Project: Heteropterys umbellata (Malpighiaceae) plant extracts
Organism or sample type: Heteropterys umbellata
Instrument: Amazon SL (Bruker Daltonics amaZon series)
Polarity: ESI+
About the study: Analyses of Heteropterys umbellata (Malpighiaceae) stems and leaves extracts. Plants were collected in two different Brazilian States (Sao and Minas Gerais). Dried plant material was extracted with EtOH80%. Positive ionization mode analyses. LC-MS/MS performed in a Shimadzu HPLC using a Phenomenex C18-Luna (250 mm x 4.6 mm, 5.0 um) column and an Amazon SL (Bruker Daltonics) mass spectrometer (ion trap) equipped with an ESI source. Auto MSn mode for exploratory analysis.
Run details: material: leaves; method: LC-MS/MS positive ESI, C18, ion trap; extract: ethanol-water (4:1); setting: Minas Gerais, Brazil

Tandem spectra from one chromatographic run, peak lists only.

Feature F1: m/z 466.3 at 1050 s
intense, > 50 %: m/z 419.1	329.1
moderate, 15–50 %: m/z 347.1	300.1	282.1	228.0
faint, ≤ 15 %: m/z 448.0	420.1	419.5	401.1	372.1	348.0	347.5	330.0	329.5	301.2	300.5	283.1	282.5	253.0	243.0	228.4	213.1	198.0	181.0

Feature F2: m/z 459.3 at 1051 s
intense, > 50 %: m/z 412.1
moderate, 15–50 %: m/z 340.1	298.1	268.0
faint, ≤ 15 %: m/z 441.9	441.0	431.1	413.1	412.6	400.3	387.3	387.1	373.9	367.9	366.8	359.1	345.2	340.5	322.0	318.1	298.5	293.9	268.4	237.9	221.1	199.1	164.8

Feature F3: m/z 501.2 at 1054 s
intense, > 50 %: m/z 466.1	419.1
moderate, 15–50 %: m/z 347.1	329.1
faint, ≤ 15 %: m/z 495.6	483.1	467.4	467.1	466.5	448.0	420.1	419.5	401.0	399.3	382.0	370.1	365.1	348.1	347.5	341.2	330.1	329.5	327.1	301.2	300.1	283.0	282.0	259.0	246.0	244.9	243.1	229.0	228.0	223.2	209.2	199.0

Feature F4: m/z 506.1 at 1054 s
intense, > 50 %: m/z 459.1	387.1	357.2
moderate, 15–50 %: m/z 506.1	497.3	489.2	488.3	487.3	431.2	413.3	345.1	327.2	301.1	298.1	297.1	285.1	283.1	271.1	251.0	225.0	211.1	209.0	197.1
faint, ≤ 15 %: m/z 489.9	486.6	471.1	460.1	374.2	373.1	358.1	340.1	284.3	281.4	265.1	262.1	223.0

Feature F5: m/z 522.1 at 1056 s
intense, > 50 %: m/z 504.3	487.2	447.2	433.2	373.1	357.1	299.1	297.1	211.0
moderate, 15–50 %: m/z 522.0	512.2	503.3	495.2	485.3	468.2	465.2	453.3	445.4	432.1	431.2	415.4	405.0	403.1	401.3	399.3	391.1	355.0	334.3	315.0	301.1	287.1	281.1	253.1	241.1	225.0	197.2

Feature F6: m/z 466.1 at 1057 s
intense, > 50 %: m/z 419.1	300.0	282.0
moderate, 15–50 %: m/z 347.1	329.1
faint, ≤ 15 %: m/z 435.2	419.9	419.5	401.0	393.2	347.6	330.1	329.5	301.2	300.4	282.4	264.9	246.1	243.0	231.1	228.4	228.0	213.1	209.2	198.1	181.9	181.1

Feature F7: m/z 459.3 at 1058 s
intense, > 50 %: m/z 412.3	340.1	243.1
moderate, 15–50 %: m/z 270.9
faint, ≤ 15 %: m/z 412.8	340.5

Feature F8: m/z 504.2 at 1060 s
intense, > 50 %: m/z 458.8	425.2	178.2
moderate, 15–50 %: m/z 473.2	437.9	431.2	252.9
faint, ≤ 15 %: m/z 459.3	457.0	425.7	301.9	229.1	222.8	178.6

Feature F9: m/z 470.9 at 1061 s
intense, > 50 %: m/z 453.3	397.2
moderate, 15–50 %: m/z 454.1	452.2	448.8	435.3	401.2	385.2	351.3	341.2	339.2	327.1	325.1	323.1	314.1	301.1	267.1	251.1	243.2	237.1	225.0	209.1	207.1	181.1	155.1	151.2
faint, ≤ 15 %: m/z 454.5	428.9	413.1	337.4	265.0	261.4	229.1	196.9	195.1	194.2

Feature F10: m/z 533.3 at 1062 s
intense, > 50 %: m/z 515.2	459.2
moderate, 15–50 %: m/z 516.2	515.6	497.2	451.4	445.3	403.2	373.1	353.3	311.1	271.1	258.2	255.1	253.1	251.0	211.1	181.1
faint, ≤ 15 %: m/z 514.5	458.3	449.9	389.2	385.2	343.1	329.2	285.3	283.3	281.1	271.5	269.1	267.1	239.1	212.9	197.1	193.1	179.1

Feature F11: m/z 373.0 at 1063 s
intense, > 50 %: m/z 373.1	355.3
moderate, 15–50 %: m/z 354.2	338.3	327.2	315.0	299.9	283.1	223.1	163.1
faint, ≤ 15 %: m/z 370.4	369.7	356.2	355.7	337.1	335.6	317.9	309.1	298.9	297.2	295.1	286.9	285.0	269.2	254.9	251.1	249.2	243.1	239.9	225.0	220.2	211.0	193.0	153.1	132.9	130.2

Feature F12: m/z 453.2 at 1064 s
intense, > 50 %: m/z 435.2	322.9	321.2	303.1	215.2	141.2
moderate, 15–50 %: m/z 395.1	391.2	347.2	337.3	333.9	304.2	268.9	264.8	259.1	255.2	176.9	157.2
faint, ≤ 15 %: m/z 435.6	425.7	391.6	343.1	339.9	323.4	321.6	311.2	303.5	269.3	255.6	215.6	177.3	157.6	147.3	141.6

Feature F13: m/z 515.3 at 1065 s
intense, > 50 %: m/z 497.2	205.1
moderate, 15–50 %: m/z 497.6	484.1	461.2	381.2	353.2	289.2	249.1	229.1	186.9
faint, ≤ 15 %: m/z 479.0	381.6	363.2	358.9	353.6	323.1	299.1	293.1	289.6	249.5	229.5	205.5	187.4	177.2

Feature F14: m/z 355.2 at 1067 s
intense, > 50 %: m/z 337.2	327.4	279.1	249.1
moderate, 15–50 %: m/z 309.2	308.3	268.8	205.1
faint, ≤ 15 %: m/z 337.6	327.8	327.6	309.6	308.7	287.8	279.5	269.2	249.5	205.5	163.2	103.4

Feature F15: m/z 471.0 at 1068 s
intense, > 50 %: m/z 453.2	452.2
moderate, 15–50 %: m/z 439.3	435.3	434.1	429.3	425.3	413.8	411.9	397.2	393.2	383.2	381.1	341.1	340.0	339.2	337.2	311.1	283.9	283.0	281.2	269.1	262.2	255.0	253.2	251.1	223.0	209.0	207.2	195.0	181.1	179.1	157.1	139.0
faint, ≤ 15 %: m/z 296.8	247.0

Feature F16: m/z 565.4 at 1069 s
intense, > 50 %: m/z 547.3	491.2	435.2	271.1	255.3	211.2
moderate, 15–50 %: m/z 555.8	548.2	529.3	528.7	512.2	506.2	505.1	504.6	477.2	459.1	404.2	379.3	350.0	349.3	343.2	329.3	327.3	310.1	297.1	287.1	285.0	270.1	252.1	239.1	223.2	209.1	205.2	199.2	197.1	182.9

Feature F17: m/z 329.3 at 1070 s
intense, > 50 %: m/z 311.1	253.0	250.9	175.0
moderate, 15–50 %: m/z 329.2	255.1	253.4	192.1	176.9
faint, ≤ 15 %: m/z 329.5	312.1	311.5	310.4	293.3	284.1	283.2	270.1	255.5	254.0	252.0	251.3	250.2	239.2	221.9	219.1	211.2	203.1	183.1	181.0	179.2	175.4	174.2	137.2	123.3	110.4	99.3

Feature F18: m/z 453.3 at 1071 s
intense, > 50 %: m/z 435.1	364.2	351.2	215.1
moderate, 15–50 %: m/z 393.1	371.9	311.1	275.1	252.2	235.1	207.1	166.8	157.9
faint, ≤ 15 %: m/z 435.5	381.2	364.5	351.6	337.2	235.9	215.5

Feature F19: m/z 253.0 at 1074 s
intense, > 50 %: m/z 177.0	176.0	175.0	99.5
moderate, 15–50 %: m/z 177.3	100.0
faint, ≤ 15 %: m/z 177.7	175.4	139.1	100.3

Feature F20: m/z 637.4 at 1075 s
intense, > 50 %: m/z 619.4	601.1	489.2	415.2	357.2	329.3	283.1	269.1
moderate, 15–50 %: m/z 603.2	563.3	505.2	502.2	448.2	445.2	440.2	438.1	433.0	429.2	421.3	419.1	417.2	416.1	373.1	372.2	371.1	359.0	355.2	352.1	341.2	271.0	267.1	255.2	251.1	223.1	209.1	195.1

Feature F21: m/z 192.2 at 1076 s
intense, > 50 %: m/z 192.1
moderate, 15–50 %: m/z 192.5
faint, ≤ 15 %: m/z 189.9	173.2	163.2	149.2	133.2	79.6

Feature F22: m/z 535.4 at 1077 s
intense, > 50 %: m/z 517.3	461.1	329.1	255.1	195.2	181.0
moderate, 15–50 %: m/z 516.2	489.4	481.3	462.2	460.3	455.2	447.2	445.1	415.2	404.2	403.2	387.0	375.1	371.1	353.3	345.2	343.2	327.1	313.2	309.1	299.0	285.1	281.1	271.1	270.2	252.2	239.1	237.0	235.1	197.2

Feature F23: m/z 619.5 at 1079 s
intense, > 50 %: m/z 582.1	359.2	293.1	231.2
moderate, 15–50 %: m/z 581.1	577.3	571.9	546.9	531.2	425.3	327.2	266.3	232.2	220.9	194.9
faint, ≤ 15 %: m/z 582.5	547.4	531.6	471.2	425.7	359.6	293.5	283.2	266.8	232.6	231.6	221.4	195.4

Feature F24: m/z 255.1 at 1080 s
intense, > 50 %: m/z 181.2	138.3
faint, ≤ 15 %: m/z 181.6	138.7	137.3	123.3

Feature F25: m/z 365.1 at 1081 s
intense, > 50 %: m/z 347.1	318.1	300.1	246.0
faint, ≤ 15 %: m/z 365.1	348.0	347.5	318.9	318.5	301.0	300.5	253.0	246.4	228.0	181.0	162.1	139.2	127.6	127.2

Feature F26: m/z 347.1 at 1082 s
intense, > 50 %: m/z 300.1
moderate, 15–50 %: m/z 246.0
faint, ≤ 15 %: m/z 329.1	300.9	300.5	253.0	246.4	228.1	181.1	127.2	109.2

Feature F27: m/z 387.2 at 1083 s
intense, > 50 %: m/z 340.1
moderate, 15–50 %: m/z 268.0
faint, ≤ 15 %: m/z 387.1	356.4	356.1	341.1	340.5	338.1	268.4	222.8	221.1	184.0

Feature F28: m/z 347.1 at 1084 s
intense, > 50 %: m/z 300.1	246.1
moderate, 15–50 %: m/z 181.0	127.3
faint, ≤ 15 %: m/z 329.2	312.9	301.0	300.5	281.1	253.5	253.0	246.5	228.1	226.8	203.1	199.0	181.5	162.0	127.7	115.3	109.4

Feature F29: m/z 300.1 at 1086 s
intense, > 50 %: m/z 253.0	181.0
moderate, 15–50 %: m/z 228.1	127.3	109.4
faint, ≤ 15 %: m/z 253.9	253.4	228.5	199.1	182.0	181.5	177.1	153.2	151.2	147.3	137.1	128.0	127.6	111.5	109.8

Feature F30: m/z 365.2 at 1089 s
intense, > 50 %: m/z 347.1	300.1	246.0
moderate, 15–50 %: m/z 318.1
faint, ≤ 15 %: m/z 348.0	347.5	346.3	319.1	318.6	301.0	300.5	253.0	247.0	246.5	245.2	228.1	199.0	181.1	162.0	139.3	127.2	109.2
